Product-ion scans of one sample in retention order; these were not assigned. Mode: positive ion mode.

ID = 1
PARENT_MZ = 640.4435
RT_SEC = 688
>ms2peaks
[447.2885, 1000]
[496.3360, 982]
[117.0938, 813]
[489.3256, 767]
[525.3574, 721]
[476.2947, 657]
[518.3453, 650]
[389.2450, 636]
[569.3763, 615]
[621.4084, 594]
[438.2888, 587]
[482.3170, 565]
[563.3696, 555]
[453.2936, 544]
[547.3777, 537]
[87.0500, 520]
[380.2475, 516]
[505.3209, 505]
[255.1615, 502]
[541.8467, 502]
[570.3820, 498]
[115.0796, 495]
[637.9265, 495]
[157.1266, 491]
[419.2623, 488]
[511.8350, 470]
[540.3579, 470]
[349.1866, 463]
$$$$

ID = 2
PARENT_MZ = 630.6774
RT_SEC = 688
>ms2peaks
[630.6776, 1000]
[226.9567, 84]
[496.3389, 49]
[431.2835, 46]
[461.2910, 40]
[409.2692, 39]
[424.2807, 36]
[389.2490, 36]
[628.4138, 35]
[467.3120, 34]
[454.2919, 34]
[395.2546, 34]
[583.8862, 32]
[554.3766, 31]
[438.2954, 30]
[489.3253, 30]
[621.4241, 30]
[158.9709, 29]
[627.4234, 29]
[518.3444, 28]
[374.2348, 27]
[525.3596, 27]
[403.2510, 26]
[526.3626, 26]
[396.2450, 25]
[438.7930, 25]
[117.0948, 25]
[583.3965, 25]
$$$$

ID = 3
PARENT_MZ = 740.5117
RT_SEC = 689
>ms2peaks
[740.5113, 1000]
[721.1638, 90]
[720.8265, 66]
[721.4966, 64]
[409.2685, 56]
[460.3063, 53]
[438.2921, 53]
[505.3382, 53]
[431.2827, 53]
[496.3335, 51]
[467.3123, 51]
[737.5020, 51]
[447.2961, 50]
[175.1367, 46]
[117.0954, 45]
[489.3221, 42]
[518.3462, 42]
[723.4923, 41]
[389.2544, 40]
[402.2607, 39]
[373.2429, 38]
[621.4239, 37]
[679.4568, 36]
[380.2479, 35]
[491.3243, 35]
[738.5060, 34]
[438.7918, 33]
[549.3628, 33]
$$$$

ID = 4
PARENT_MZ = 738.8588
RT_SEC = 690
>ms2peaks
[735.8399, 1000]
[735.5045, 777]
[736.5074, 636]
[736.1700, 588]
[720.8275, 505]
[438.2922, 487]
[117.0960, 469]
[460.3068, 433]
[679.4645, 381]
[505.3357, 374]
[431.2848, 372]
[433.2816, 351]
[389.2518, 335]
[447.2935, 334]
[489.3263, 316]
[721.1638, 316]
[467.3110, 304]
[402.2619, 302]
[175.1383, 298]
[621.4206, 288]
[547.3644, 281]
[496.3314, 280]
[409.2663, 272]
[736.9958, 270]
[157.1269, 269]
[525.3517, 266]
[563.3787, 265]
[723.4910, 260]
$$$$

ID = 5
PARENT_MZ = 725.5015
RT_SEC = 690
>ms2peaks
[725.5007, 1000]
[706.4899, 681]
[706.1533, 587]
[706.8226, 435]
[721.8320, 273]
[722.1680, 169]
[707.1591, 162]
[409.2708, 122]
[722.4948, 96]
[438.2911, 96]
[467.3134, 94]
[679.4615, 94]
[496.3358, 91]
[389.2523, 88]
[525.3550, 81]
[707.4935, 74]
[563.3779, 73]
[117.0952, 73]
[447.2945, 72]
[621.4174, 72]
[505.3344, 72]
[554.3743, 66]
[380.2485, 62]
[721.4995, 58]
[722.2342, 57]
[186.1277, 56]
[87.0504, 53]
[175.1372, 48]
$$$$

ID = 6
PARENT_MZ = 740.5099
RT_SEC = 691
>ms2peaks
[740.5104, 1000]
[447.2956, 56]
[438.2921, 56]
[489.3232, 52]
[737.5010, 51]
[460.3032, 47]
[431.2845, 47]
[467.3105, 46]
[117.0957, 45]
[505.3358, 43]
[409.2696, 42]
[402.2621, 41]
[720.8278, 40]
[433.2784, 37]
[389.2515, 37]
[665.4460, 37]
[175.1371, 37]
[723.4891, 37]
[563.3765, 35]
[721.1623, 35]
[679.4607, 34]
[607.4092, 33]
[496.3340, 33]
[491.3228, 33]
[547.3663, 32]
[518.3479, 32]
[438.7916, 31]
[621.4207, 31]
$$$$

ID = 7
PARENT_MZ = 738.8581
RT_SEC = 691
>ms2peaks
[735.5021, 1000]
[117.0960, 991]
[447.2962, 934]
[735.8400, 818]
[431.2845, 763]
[467.3109, 753]
[723.4891, 744]
[736.5061, 734]
[433.2795, 716]
[489.3222, 716]
[438.2912, 685]
[518.3458, 680]
[460.3036, 679]
[621.4185, 664]
[721.1614, 650]
[563.3797, 649]
[505.3376, 646]
[402.2601, 618]
[496.3344, 613]
[175.1367, 597]
[679.4632, 589]
[409.2696, 551]
[607.4062, 543]
[665.4461, 543]
[375.2379, 531]
[467.8145, 519]
[547.3659, 517]
[549.3654, 511]
$$$$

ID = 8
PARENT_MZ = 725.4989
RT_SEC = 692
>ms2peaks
[725.4986, 1000]
[706.1520, 396]
[706.4868, 386]
[706.8198, 260]
[438.2916, 136]
[721.8323, 123]
[707.1552, 120]
[496.3339, 112]
[447.2964, 104]
[467.3133, 103]
[679.4614, 98]
[409.2710, 90]
[525.3523, 90]
[722.1715, 89]
[380.2480, 89]
[389.2531, 83]
[505.3367, 82]
[722.4910, 78]
[621.4200, 74]
[563.3788, 74]
[117.0959, 71]
[175.1377, 60]
[467.8150, 52]
[409.7730, 52]
[554.3761, 51]
[496.8354, 47]
[351.2270, 47]
[438.7928, 45]
$$$$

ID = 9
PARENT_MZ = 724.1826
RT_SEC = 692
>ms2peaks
[721.1635, 1000]
[720.8296, 627]
[721.4948, 626]
[721.8308, 305]
[706.1523, 283]
[706.4875, 277]
[706.8240, 126]
[722.1642, 122]
[447.2938, 97]
[505.3359, 94]
[467.3112, 94]
[679.4601, 91]
[438.2927, 87]
[621.4183, 84]
[496.3346, 84]
[389.2531, 82]
[117.0950, 81]
[722.4867, 77]
[563.3762, 75]
[525.3523, 73]
[409.2680, 65]
[175.1372, 64]
[722.2327, 59]
[380.2483, 57]
[467.8121, 55]
[554.3782, 52]
[707.1564, 48]
[313.2013, 47]
$$$$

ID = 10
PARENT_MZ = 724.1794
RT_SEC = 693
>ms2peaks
[721.1627, 1000]
[720.8272, 675]
[721.4968, 656]
[706.1516, 380]
[706.4859, 357]
[721.8307, 300]
[438.2917, 196]
[563.3794, 167]
[706.8190, 167]
[496.3321, 165]
[409.2691, 159]
[447.2955, 155]
[467.3107, 155]
[621.4196, 150]
[722.1661, 150]
[505.3380, 137]
[679.4623, 128]
[389.2523, 121]
[380.2474, 113]
[525.3542, 110]
[117.0960, 104]
[554.3724, 102]
[175.1358, 100]
[233.1778, 96]
[438.7913, 89]
[467.8121, 81]
[722.4948, 80]
[525.8527, 79]
$$$$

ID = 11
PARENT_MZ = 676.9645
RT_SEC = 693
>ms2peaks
[674.7072, 1000]
[117.0955, 739]
[674.9488, 620]
[674.4432, 536]
[584.3819, 480]
[676.9665, 455]
[467.3107, 418]
[133.0890, 415]
[175.1370, 390]
[675.4549, 388]
[99.0842, 385]
[482.3228, 377]
[461.2929, 369]
[613.4045, 369]
[453.3010, 368]
[424.2776, 363]
[177.1154, 352]
[490.3087, 352]
[483.3102, 341]
[599.8940, 334]
[447.2847, 326]
[562.3715, 326]
[347.2088, 315]
[409.7671, 312]
[439.2752, 308]
[446.2868, 308]
[475.3100, 301]
[504.3242, 299]
$$$$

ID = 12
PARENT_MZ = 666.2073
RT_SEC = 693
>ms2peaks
[666.2120, 1000]
[663.9473, 909]
[663.4471, 629]
[663.6959, 605]
[226.9546, 586]
[117.0954, 302]
[664.4452, 288]
[525.3500, 279]
[664.1973, 244]
[461.2921, 217]
[467.3115, 210]
[410.2577, 209]
[621.4207, 202]
[475.3122, 197]
[446.2895, 196]
[417.2606, 195]
[409.2742, 183]
[613.4061, 183]
[158.9670, 182]
[388.2451, 180]
[591.3795, 180]
[554.8782, 171]
[540.3557, 169]
[157.1247, 168]
[548.3546, 168]
[652.9427, 168]
[447.2899, 164]
[496.3354, 162]
$$$$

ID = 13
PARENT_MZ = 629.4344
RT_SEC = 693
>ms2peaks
[226.9536, 1000]
[158.9654, 893]
[525.3482, 786]
[512.8233, 530]
[438.2863, 501]
[467.3054, 478]
[496.3270, 475]
[409.2666, 458]
[599.3989, 455]
[90.9808, 452]
[389.2556, 429]
[402.2637, 391]
[432.2660, 380]
[595.3635, 368]
[489.3190, 359]
[461.2924, 354]
[512.3288, 339]
[460.8061, 333]
[533.3594, 330]
[460.3003, 310]
[380.2481, 304]
[133.0903, 299]
[363.1902, 296]
[547.3593, 296]
[409.7714, 287]
[468.3181, 287]
[313.2016, 278]
[583.8961, 278]
$$$$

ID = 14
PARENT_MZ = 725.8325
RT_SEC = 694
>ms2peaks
[725.8322, 1000]
[706.4861, 141]
[706.1514, 124]
[467.3083, 93]
[438.2892, 83]
[409.2684, 83]
[447.2931, 82]
[706.8187, 81]
[496.3303, 74]
[621.4189, 71]
[389.2518, 62]
[505.3350, 62]
[679.4620, 61]
[380.2474, 57]
[117.0952, 57]
[525.3510, 56]
[563.3746, 52]
[438.7921, 43]
[554.3730, 43]
[186.1270, 41]
[496.8322, 40]
[467.8120, 36]
[175.1354, 33]
[525.8542, 30]
[409.7706, 30]
[331.2111, 30]
[233.1779, 29]
[351.2262, 29]
$$$$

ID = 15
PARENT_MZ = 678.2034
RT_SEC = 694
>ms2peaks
[678.2015, 1000]
[117.0964, 70]
[675.4496, 70]
[133.0899, 53]
[548.3562, 49]
[438.2908, 48]
[525.3558, 47]
[115.0795, 46]
[409.2686, 43]
[468.3005, 42]
[511.3348, 42]
[674.6993, 42]
[381.2359, 40]
[417.2606, 40]
[475.3077, 39]
[467.3120, 39]
[518.3385, 38]
[519.3387, 37]
[491.3125, 36]
[490.3134, 36]
[380.2447, 36]
[533.3497, 36]
[676.4539, 36]
[563.3682, 36]
[424.2775, 35]
[549.3463, 35]
[177.1157, 34]
[504.3271, 34]
$$$$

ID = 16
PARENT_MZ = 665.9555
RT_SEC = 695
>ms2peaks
[665.9528, 1000]
[663.9486, 908]
[663.6909, 786]
[226.9533, 607]
[663.4400, 522]
[117.0953, 472]
[158.9671, 450]
[525.3527, 428]
[519.3385, 405]
[475.3055, 355]
[664.4474, 301]
[496.3271, 300]
[569.3809, 293]
[497.3238, 292]
[664.1827, 286]
[467.3023, 280]
[410.2567, 275]
[417.2591, 267]
[432.2700, 259]
[409.2682, 253]
[157.1274, 251]
[548.3528, 251]
[425.2627, 250]
[446.2846, 250]
[447.2869, 250]
[87.0494, 248]
[512.3310, 248]
[554.3681, 242]
$$$$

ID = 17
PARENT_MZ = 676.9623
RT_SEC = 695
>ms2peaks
[675.4471, 1000]
[175.1357, 573]
[417.2666, 565]
[674.7018, 549]
[676.9548, 536]
[496.3312, 504]
[621.4045, 492]
[467.3122, 491]
[489.3206, 485]
[674.4380, 482]
[525.3515, 458]
[656.4388, 442]
[117.0956, 437]
[675.2025, 437]
[389.2517, 422]
[409.2646, 415]
[674.2032, 411]
[475.3041, 409]
[526.3453, 406]
[453.2983, 390]
[505.3323, 385]
[665.4387, 385]
[570.3693, 361]
[613.4060, 359]
[674.9454, 352]
[418.2605, 351]
[490.3095, 340]
[438.2863, 339]
$$$$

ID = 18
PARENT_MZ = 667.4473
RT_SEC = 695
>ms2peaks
[667.4471, 1000]
[663.9421, 91]
[226.9533, 78]
[446.2891, 69]
[562.3719, 66]
[525.3467, 62]
[497.3243, 62]
[417.2636, 61]
[511.3298, 57]
[409.2637, 57]
[583.3976, 56]
[482.3107, 55]
[504.3309, 55]
[439.2765, 54]
[461.2977, 54]
[475.3047, 53]
[664.2009, 51]
[548.3493, 48]
[496.3375, 46]
[468.2967, 46]
[525.8572, 46]
[467.3096, 45]
[612.4120, 45]
[388.2422, 44]
[496.8289, 44]
[432.2740, 43]
[533.3460, 42]
[555.3706, 42]
$$$$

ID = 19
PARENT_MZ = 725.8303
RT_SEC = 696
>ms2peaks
[725.8313, 1000]
[467.3084, 89]
[438.2892, 82]
[409.2672, 81]
[496.3298, 81]
[679.4576, 75]
[447.2931, 73]
[380.2462, 63]
[706.4818, 62]
[621.4150, 62]
[563.3734, 60]
[505.3343, 57]
[525.3501, 57]
[389.2513, 51]
[706.1484, 46]
[117.0951, 46]
[467.8119, 42]
[496.8316, 39]
[554.3726, 39]
[438.7895, 38]
[706.8193, 35]
[525.8538, 34]
[175.1364, 33]
[409.7695, 33]
[351.2264, 32]
[554.8754, 29]
[583.3909, 28]
[186.1274, 28]
$$$$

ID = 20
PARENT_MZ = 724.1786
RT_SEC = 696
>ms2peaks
[438.2893, 1000]
[721.1586, 984]
[467.3088, 914]
[505.3341, 906]
[621.4153, 903]
[409.2683, 898]
[447.2929, 888]
[496.3294, 846]
[679.4586, 838]
[720.8233, 764]
[721.4940, 696]
[525.3509, 686]
[117.0947, 686]
[389.2518, 642]
[563.3754, 606]
[467.8098, 560]
[175.1359, 536]
[380.2471, 525]
[554.3710, 488]
[438.7887, 486]
[496.8315, 472]
[706.4832, 464]
[706.1511, 460]
[409.7682, 391]
[186.1274, 388]
[233.1777, 361]
[351.2258, 348]
[525.8546, 344]
$$$$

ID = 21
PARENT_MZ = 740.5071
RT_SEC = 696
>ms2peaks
[740.5065, 1000]
[431.2802, 50]
[460.3022, 47]
[489.3226, 46]
[409.2668, 46]
[737.5016, 45]
[447.2920, 44]
[496.3293, 44]
[518.3436, 41]
[467.3104, 40]
[117.0955, 39]
[438.2879, 38]
[402.2598, 36]
[621.4159, 35]
[679.4566, 35]
[547.3616, 35]
[433.2773, 34]
[380.2483, 33]
[723.4886, 32]
[525.3503, 30]
[549.3605, 30]
[175.1362, 30]
[505.3333, 28]
[489.8237, 28]
[563.3768, 27]
[389.2511, 27]
[375.2366, 26]
[554.3716, 26]
$$$$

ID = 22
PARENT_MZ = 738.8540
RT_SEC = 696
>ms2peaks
[460.3019, 1000]
[431.2821, 913]
[467.3087, 898]
[489.3194, 878]
[438.2878, 859]
[117.0949, 857]
[736.7391, 800]
[409.2695, 774]
[175.1357, 768]
[679.4600, 762]
[433.2768, 723]
[505.3341, 720]
[447.2927, 717]
[563.3748, 713]
[402.2611, 694]
[496.3319, 685]
[621.4160, 670]
[723.4869, 667]
[518.3436, 663]
[665.4420, 646]
[547.3636, 615]
[736.9886, 608]
[491.3176, 599]
[186.1277, 595]
[157.1255, 566]
[389.2527, 563]
[380.2493, 557]
[736.4897, 556]
$$$$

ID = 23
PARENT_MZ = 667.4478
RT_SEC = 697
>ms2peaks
[667.4461, 1000]
[409.2687, 92]
[496.3308, 70]
[533.3467, 66]
[226.9546, 64]
[467.3091, 64]
[504.3294, 61]
[475.3036, 60]
[577.3768, 58]
[438.2891, 56]
[117.0928, 52]
[505.3322, 51]
[424.2733, 50]
[453.2949, 48]
[158.9675, 47]
[613.4087, 44]
[663.9358, 42]
[554.3721, 41]
[490.3202, 40]
[497.3250, 40]
[664.4460, 39]
[233.1783, 38]
[133.0913, 38]
[540.3539, 38]
[525.3549, 37]
[439.2758, 37]
[87.0495, 37]
[454.2881, 36]
$$$$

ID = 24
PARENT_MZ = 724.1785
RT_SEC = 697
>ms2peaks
[438.2876, 1000]
[467.3094, 879]
[447.2928, 875]
[505.3332, 824]
[409.2668, 816]
[679.4574, 811]
[496.3274, 807]
[525.3498, 763]
[389.2509, 696]
[563.3737, 696]
[117.0951, 646]
[621.4160, 635]
[175.1356, 527]
[380.2476, 518]
[554.3698, 515]
[438.7884, 465]
[467.8102, 419]
[496.8297, 413]
[721.1602, 395]
[186.1272, 376]
[525.8519, 355]
[409.7693, 352]
[721.4913, 347]
[583.3918, 334]
[720.8218, 332]
[680.4592, 328]
[233.1763, 314]
[313.2003, 302]
$$$$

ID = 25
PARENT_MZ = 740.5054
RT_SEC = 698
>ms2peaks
[740.5059, 1000]
[489.3198, 51]
[496.3284, 49]
[431.2793, 49]
[737.4979, 47]
[438.2879, 46]
[117.0948, 45]
[460.3018, 44]
[409.2665, 42]
[518.3415, 41]
[467.3092, 40]
[402.2567, 37]
[433.2763, 37]
[679.4581, 35]
[505.3342, 35]
[525.3507, 33]
[447.2907, 33]
[621.4186, 32]
[723.4810, 32]
[665.4404, 32]
[375.2346, 30]
[491.3199, 27]
[380.2463, 27]
[563.3764, 27]
[549.3574, 26]
[389.2528, 26]
[460.8033, 26]
[607.3978, 26]
$$$$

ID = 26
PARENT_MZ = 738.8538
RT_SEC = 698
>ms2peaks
[117.0946, 1000]
[438.2885, 975]
[447.2914, 926]
[409.2681, 884]
[431.2799, 866]
[489.3203, 848]
[723.4861, 815]
[679.4545, 805]
[175.1359, 789]
[467.3080, 764]
[736.7402, 747]
[621.4149, 739]
[402.2586, 738]
[496.3288, 737]
[607.4017, 709]
[736.9852, 705]
[736.4875, 693]
[563.3745, 692]
[518.3428, 687]
[505.3322, 677]
[460.2983, 675]
[389.2510, 639]
[665.4420, 628]
[433.2765, 598]
[525.3514, 579]
[115.0794, 526]
[380.2465, 517]
[576.3833, 512]
$$$$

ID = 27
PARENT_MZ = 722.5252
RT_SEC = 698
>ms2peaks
[467.3083, 1000]
[438.2880, 966]
[496.3296, 895]
[409.2676, 885]
[679.4579, 782]
[447.2918, 778]
[621.4161, 738]
[505.3322, 677]
[389.2513, 656]
[525.3514, 631]
[380.2461, 590]
[563.3750, 588]
[467.8101, 548]
[117.0953, 497]
[554.3717, 493]
[496.8314, 458]
[525.8518, 426]
[438.7892, 416]
[409.7689, 378]
[583.3906, 364]
[720.8250, 352]
[351.2261, 347]
[175.1366, 337]
[186.1265, 333]
[313.2000, 322]
[554.8700, 306]
[371.2395, 287]
[233.1756, 283]
$$$$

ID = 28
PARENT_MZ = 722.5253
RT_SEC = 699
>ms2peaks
[438.2874, 1000]
[467.3082, 946]
[409.2660, 932]
[447.2915, 893]
[496.3284, 837]
[679.4567, 807]
[505.3318, 759]
[525.3495, 755]
[563.3732, 729]
[621.4157, 688]
[389.2498, 662]
[117.0949, 577]
[380.2461, 527]
[467.8096, 492]
[554.3710, 489]
[438.7888, 444]
[496.8304, 442]
[175.1354, 413]
[525.8516, 412]
[583.3888, 385]
[186.1266, 384]
[409.7678, 363]
[371.2407, 342]
[680.4613, 341]
[351.2249, 301]
[554.8713, 278]
[233.1760, 276]
[313.1994, 267]
$$$$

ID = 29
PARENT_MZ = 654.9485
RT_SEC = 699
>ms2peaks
[652.6788, 1000]
[652.4282, 790]
[652.9433, 611]
[651.4315, 438]
[447.2896, 406]
[653.1892, 403]
[554.3658, 398]
[519.3323, 364]
[439.2727, 361]
[89.0650, 348]
[540.8569, 343]
[584.3903, 343]
[511.3420, 340]
[540.3532, 338]
[432.2669, 333]
[417.2688, 330]
[651.7726, 328]
[496.3223, 325]
[490.3112, 322]
[438.2862, 319]
[380.2483, 317]
[489.3104, 317]
[373.2370, 312]
[117.0940, 309]
[410.2562, 307]
[475.8063, 299]
[525.3475, 299]
[475.3034, 296]
$$$$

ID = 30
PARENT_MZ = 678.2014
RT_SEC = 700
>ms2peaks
[678.2017, 1000]
[438.2844, 61]
[496.3362, 61]
[675.4387, 57]
[467.3075, 54]
[621.4158, 53]
[460.3010, 48]
[402.2638, 45]
[437.2330, 44]
[666.4514, 43]
[525.3517, 42]
[409.2703, 40]
[504.3275, 40]
[675.9469, 40]
[433.2676, 39]
[554.8694, 39]
[549.3409, 39]
[447.2879, 37]
[641.4249, 37]
[371.2372, 36]
[578.3661, 36]
[467.8094, 36]
[431.2778, 35]
[525.8494, 35]
[520.3227, 34]
[380.2390, 34]
[505.3335, 33]
[491.2990, 32]
$$$$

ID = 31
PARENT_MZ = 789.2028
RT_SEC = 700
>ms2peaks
[789.2032, 1000]
[117.0947, 53]
[438.2876, 50]
[504.3251, 50]
[740.5064, 49]
[446.2825, 45]
[467.3083, 42]
[725.8322, 40]
[533.3479, 39]
[505.3350, 39]
[740.8367, 39]
[409.2672, 36]
[496.3281, 35]
[157.1245, 34]
[447.2932, 34]
[380.2475, 33]
[460.3013, 33]
[388.2443, 33]
[679.4565, 32]
[389.2525, 31]
[563.3757, 31]
[417.2625, 31]
[475.3062, 30]
[621.4155, 28]
[737.5009, 28]
[405.2420, 28]
[740.1708, 27]
[525.3482, 27]
$$$$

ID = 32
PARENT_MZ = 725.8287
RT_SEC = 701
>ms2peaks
[725.8286, 1000]
[467.3075, 73]
[438.2873, 68]
[679.4562, 64]
[447.2907, 62]
[409.2669, 61]
[496.3278, 61]
[525.3483, 53]
[621.4134, 51]
[389.2495, 51]
[505.3327, 50]
[563.3730, 47]
[380.2458, 46]
[554.3695, 41]
[496.8301, 35]
[438.7883, 35]
[467.8085, 34]
[117.0944, 33]
[525.8512, 29]
[186.1266, 28]
[409.7681, 28]
[175.1354, 25]
[554.8704, 24]
[583.3907, 23]
[680.4592, 23]
[351.2252, 22]
[313.1989, 21]
[583.8923, 20]
$$$$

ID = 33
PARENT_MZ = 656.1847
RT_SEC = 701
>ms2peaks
[656.1864, 1000]
[467.3051, 44]
[525.3510, 36]
[447.2829, 36]
[482.3197, 35]
[505.3268, 35]
[431.2814, 31]
[518.3362, 30]
[117.0955, 29]
[446.2892, 29]
[226.9541, 27]
[89.0651, 27]
[175.1353, 27]
[540.3580, 27]
[417.2628, 26]
[519.3326, 26]
[496.3293, 26]
[504.3221, 25]
[432.2733, 25]
[612.4120, 24]
[562.3646, 24]
[409.2619, 23]
[654.4247, 22]
[380.2472, 22]
[389.2430, 22]
[569.3779, 22]
[445.2765, 22]
[652.9327, 22]
$$$$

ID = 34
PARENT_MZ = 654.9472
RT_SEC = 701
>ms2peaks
[652.6786, 1000]
[438.2851, 931]
[496.3287, 850]
[467.3062, 743]
[576.8806, 667]
[639.3971, 580]
[652.9372, 580]
[592.3770, 573]
[117.0949, 570]
[547.3597, 555]
[460.2979, 540]
[447.2777, 532]
[511.3300, 532]
[410.2570, 527]
[482.3110, 519]
[554.3669, 514]
[395.2533, 511]
[490.3102, 499]
[424.2706, 491]
[453.2894, 471]
[621.4116, 471]
[431.2731, 468]
[475.2999, 466]
[518.3365, 466]
[562.3679, 460]
[525.3479, 458]
[555.3636, 445]
[487.3291, 440]
$$$$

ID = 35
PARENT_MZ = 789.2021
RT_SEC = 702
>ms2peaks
[789.2020, 1000]
[740.5046, 51]
[446.2856, 50]
[504.3257, 49]
[475.3058, 45]
[737.4977, 41]
[417.2617, 40]
[409.2661, 39]
[533.3445, 37]
[388.2443, 37]
[438.2847, 35]
[505.3320, 34]
[496.3297, 34]
[467.3096, 31]
[621.4122, 31]
[447.2939, 31]
[563.3715, 30]
[389.2525, 30]
[740.1747, 29]
[725.8299, 29]
[679.4609, 28]
[725.4923, 27]
[562.3661, 27]
[395.2507, 26]
[753.4927, 26]
[117.0943, 26]
[786.0116, 23]
[463.2771, 23]
$$$$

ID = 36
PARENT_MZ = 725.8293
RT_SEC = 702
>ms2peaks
[725.8293, 1000]
[438.2876, 75]
[467.3071, 72]
[496.3295, 63]
[447.2919, 61]
[679.4556, 61]
[409.2667, 58]
[621.4148, 52]
[505.3311, 49]
[525.3488, 48]
[389.2501, 45]
[380.2453, 44]
[563.3738, 43]
[554.3708, 39]
[467.8098, 38]
[117.0947, 36]
[496.8300, 35]
[438.7886, 31]
[525.8508, 29]
[409.7680, 27]
[351.2257, 26]
[583.3903, 25]
[186.1266, 25]
[175.1353, 24]
[554.8714, 22]
[233.1762, 20]
[680.4588, 20]
[313.1991, 18]
$$$$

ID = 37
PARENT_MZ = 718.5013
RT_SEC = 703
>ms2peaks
[447.2912, 1000]
[467.3076, 930]
[505.3324, 907]
[409.2681, 850]
[117.0944, 805]
[679.4568, 796]
[438.2875, 790]
[496.3297, 738]
[389.2501, 729]
[621.4159, 672]
[525.3501, 650]
[563.3729, 602]
[175.1354, 566]
[380.2465, 519]
[554.3676, 425]
[186.1263, 423]
[714.9736, 409]
[583.3911, 396]
[233.1762, 348]
[715.2286, 341]
[371.2405, 320]
[157.1064, 316]
[313.1991, 311]
[157.1245, 307]
[331.2095, 300]
[438.7898, 296]
[409.7698, 294]
[467.8123, 291]
$$$$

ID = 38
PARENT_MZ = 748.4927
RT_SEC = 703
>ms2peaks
[725.8298, 1000]
[725.4949, 917]
[726.1627, 667]
[745.1764, 423]
[726.4973, 372]
[744.8402, 344]
[745.5098, 301]
[745.8458, 188]
[726.8341, 136]
[746.1797, 57]
[727.1657, 45]
$$$$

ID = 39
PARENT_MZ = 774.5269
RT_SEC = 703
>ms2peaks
[774.5275, 1000]
[725.8278, 127]
[725.4971, 101]
[726.1646, 94]
[117.0956, 53]
[511.3324, 47]
[409.2691, 46]
[482.3113, 45]
[453.2926, 37]
[726.4960, 37]
[395.2500, 37]
[737.4980, 36]
[496.3261, 35]
[424.2720, 33]
[438.2876, 33]
[767.5084, 33]
[467.3046, 33]
[709.4668, 32]
[157.1250, 32]
[540.3528, 31]
[505.3336, 30]
[99.0851, 30]
[477.3041, 29]
[175.1357, 29]
[233.1757, 28]
[535.3417, 26]
[598.3967, 26]
[419.2594, 26]
$$$$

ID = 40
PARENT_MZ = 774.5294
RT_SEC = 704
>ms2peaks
[774.5278, 1000]
[725.8292, 107]
[725.4966, 91]
[726.1631, 77]
[482.3144, 62]
[453.2933, 52]
[438.2880, 48]
[511.3327, 48]
[496.3289, 46]
[395.2515, 43]
[540.3580, 43]
[424.2701, 42]
[117.0948, 42]
[447.2930, 38]
[726.4977, 38]
[767.5079, 38]
[737.4987, 37]
[467.3053, 36]
[409.2681, 36]
[525.3497, 33]
[389.2514, 33]
[419.2625, 31]
[175.1337, 31]
[563.3752, 31]
[99.0842, 30]
[679.4617, 29]
[511.8347, 28]
[186.1272, 28]
$$$$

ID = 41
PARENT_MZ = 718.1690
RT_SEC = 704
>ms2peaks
[714.9729, 1000]
[447.2923, 864]
[505.3330, 799]
[117.0946, 757]
[714.7253, 735]
[467.3086, 732]
[621.4164, 711]
[563.3759, 707]
[438.2871, 628]
[496.3286, 561]
[715.2231, 526]
[679.4575, 515]
[409.2674, 508]
[389.2509, 498]
[175.1365, 488]
[233.1771, 450]
[186.1273, 437]
[525.3505, 400]
[380.2477, 386]
[715.4786, 347]
[554.3659, 327]
[714.4714, 327]
[438.7866, 315]
[115.0792, 290]
[108.0896, 288]
[99.0854, 279]
[157.1239, 264]
[331.2078, 261]
$$$$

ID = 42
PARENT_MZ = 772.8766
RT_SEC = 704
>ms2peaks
[725.8289, 1000]
[725.4935, 845]
[726.1632, 732]
[117.0942, 484]
[769.8605, 394]
[467.3101, 379]
[438.2863, 378]
[726.4960, 377]
[621.4149, 369]
[511.3379, 366]
[409.2681, 365]
[737.4991, 364]
[226.9533, 354]
[424.2713, 334]
[525.3508, 321]
[175.1348, 304]
[709.4643, 304]
[767.5123, 302]
[540.3546, 297]
[419.2604, 286]
[679.4554, 283]
[769.5161, 275]
[505.3370, 271]
[395.2528, 269]
[477.3019, 269]
[447.2923, 257]
[233.1757, 250]
[157.1237, 245]
$$$$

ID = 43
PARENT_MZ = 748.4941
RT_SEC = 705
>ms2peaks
[725.8317, 1000]
[725.4941, 812]
[745.1758, 621]
[726.1647, 607]
[744.8399, 386]
[745.5106, 376]
[726.4997, 292]
[745.8451, 203]
[726.8347, 138]
[746.1818, 102]
[727.1746, 48]
$$$$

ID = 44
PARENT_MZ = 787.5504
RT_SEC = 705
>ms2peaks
[117.0951, 1000]
[533.3507, 823]
[175.1342, 805]
[99.0841, 802]
[679.4601, 786]
[475.3070, 721]
[446.2845, 664]
[467.3115, 663]
[740.5054, 638]
[621.4191, 634]
[438.2879, 632]
[157.1255, 595]
[389.2480, 585]
[417.2665, 580]
[525.3526, 580]
[505.3363, 568]
[725.8333, 534]
[504.3273, 511]
[563.3737, 508]
[496.3291, 505]
[637.4062, 505]
[785.5221, 505]
[233.1765, 489]
[695.4496, 486]
[409.2688, 479]
[562.3599, 473]
[447.2922, 464]
[737.4988, 457]
$$$$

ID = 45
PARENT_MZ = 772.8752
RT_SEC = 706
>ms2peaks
[725.8298, 1000]
[725.4952, 956]
[726.1654, 884]
[737.5017, 543]
[117.0957, 494]
[175.1349, 485]
[496.3310, 449]
[467.3059, 432]
[453.2914, 427]
[679.4603, 403]
[226.9518, 382]
[505.3304, 377]
[447.2936, 364]
[482.3138, 357]
[511.3347, 346]
[233.1782, 344]
[395.2521, 323]
[621.4128, 323]
[540.3560, 321]
[767.5077, 312]
[424.2715, 311]
[409.2706, 304]
[99.0849, 301]
[726.4952, 300]
[554.3710, 294]
[157.1256, 289]
[482.8155, 288]
[477.3031, 284]
$$$$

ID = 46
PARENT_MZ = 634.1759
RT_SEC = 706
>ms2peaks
[634.1741, 1000]
[226.9539, 361]
[158.9673, 200]
[631.3984, 162]
[630.6718, 86]
[632.4055, 85]
[496.3328, 62]
[362.9313, 52]
[90.9795, 52]
[438.2929, 45]
[461.2970, 43]
[631.1603, 38]
[525.8432, 37]
[424.2727, 37]
[395.2604, 34]
[540.3605, 33]
[579.3757, 33]
[504.3210, 33]
[545.3677, 33]
[482.3103, 33]
[591.3895, 33]
[453.2797, 31]
[518.3439, 30]
[554.3744, 30]
[117.0949, 29]
[630.9125, 29]
[505.3359, 28]
[447.2876, 28]
$$$$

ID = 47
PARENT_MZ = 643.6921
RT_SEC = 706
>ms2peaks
[640.4071, 1000]
[640.9089, 995]
[641.4125, 855]
[525.3509, 413]
[641.9227, 381]
[496.3292, 366]
[467.3062, 347]
[431.2798, 324]
[409.2709, 294]
[359.2224, 285]
[460.8036, 284]
[133.0893, 280]
[496.8329, 280]
[482.3144, 265]
[410.2623, 255]
[380.2405, 243]
[438.2838, 233]
[628.4120, 231]
[446.2860, 228]
[483.2985, 225]
[540.3571, 220]
[555.3649, 216]
[468.3059, 206]
[367.2173, 203]
[388.2441, 201]
[424.2706, 198]
[541.8511, 190]
[375.2307, 189]
$$$$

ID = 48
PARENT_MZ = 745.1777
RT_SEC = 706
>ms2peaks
[725.8306, 1000]
[725.4948, 953]
[745.1752, 938]
[726.1649, 578]
[726.4976, 266]
[741.5065, 226]
[741.8392, 98]
[741.1754, 96]
[438.2867, 85]
[726.8367, 83]
[467.3096, 78]
[737.4986, 77]
[447.2947, 72]
[525.3503, 67]
[117.0948, 67]
[679.4562, 65]
[725.7325, 65]
[409.2657, 63]
[554.3688, 56]
[496.3305, 55]
[496.8293, 53]
[563.3745, 49]
[505.3352, 47]
[525.8519, 44]
[87.0487, 43]
[380.2436, 43]
[621.4155, 43]
$$$$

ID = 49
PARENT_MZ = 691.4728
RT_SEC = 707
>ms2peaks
[689.4550, 1000]
[689.2060, 823]
[688.9592, 551]
[689.7060, 400]
[677.9424, 203]
[226.9557, 192]
[117.0940, 163]
[157.1261, 148]
[175.1348, 147]
[505.3210, 139]
[158.9679, 137]
[496.3333, 130]
[635.4281, 130]
[525.3457, 129]
[655.9312, 128]
[115.0777, 124]
[678.4496, 124]
[497.3184, 122]
[438.2914, 121]
[313.1986, 120]
[541.3502, 116]
[679.4615, 115]
[409.2705, 111]
[439.2859, 111]
[446.2807, 111]
[133.0897, 110]
[570.3674, 110]
[512.3202, 108]
$$$$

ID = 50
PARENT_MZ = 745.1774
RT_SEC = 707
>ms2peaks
[745.1783, 1000]
[725.8324, 900]
[725.4966, 740]
[726.1649, 535]
[726.4973, 235]
[741.5099, 187]
[438.2882, 107]
[726.8355, 96]
[467.3088, 91]
[447.2922, 83]
[496.3288, 75]
[409.2690, 64]
[563.3738, 62]
[737.4955, 61]
[525.3477, 61]
[621.4175, 60]
[117.0945, 60]
[496.8295, 58]
[505.3358, 56]
[380.2458, 53]
[725.7458, 52]
[467.8111, 50]
[741.1772, 47]
[741.8422, 47]
[389.2523, 46]
[679.4590, 43]
[554.3728, 39]
[371.2392, 38]
$$$$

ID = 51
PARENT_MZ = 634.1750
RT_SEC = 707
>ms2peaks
[634.1733, 1000]
[226.9543, 225]
[158.9668, 103]
[631.4008, 84]
[90.9823, 68]
[632.4096, 47]
[453.2941, 41]
[446.2823, 40]
[409.2670, 37]
[467.3187, 34]
[496.3277, 34]
[630.6846, 33]
[374.2267, 33]
[598.4028, 31]
[630.9230, 31]
[554.3761, 30]
[490.3145, 29]
[489.3128, 27]
[569.3766, 26]
[605.4098, 25]
[631.1575, 24]
[460.3023, 24]
[438.2893, 23]
[463.2823, 23]
[403.2534, 22]
[439.2913, 21]
[388.2408, 21]
[548.3526, 21]
$$$$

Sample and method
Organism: Mus musculus
Instrument: impact
Material: feces
Infection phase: pre
Extract: 50% methanol
Health: healthy
Treatment: uninfected control
Latitude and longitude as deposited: 32.84 N, 117.26 W
Method: LC-MS C18 positive ESI, maXis Impact
Time: day 0 post-infection
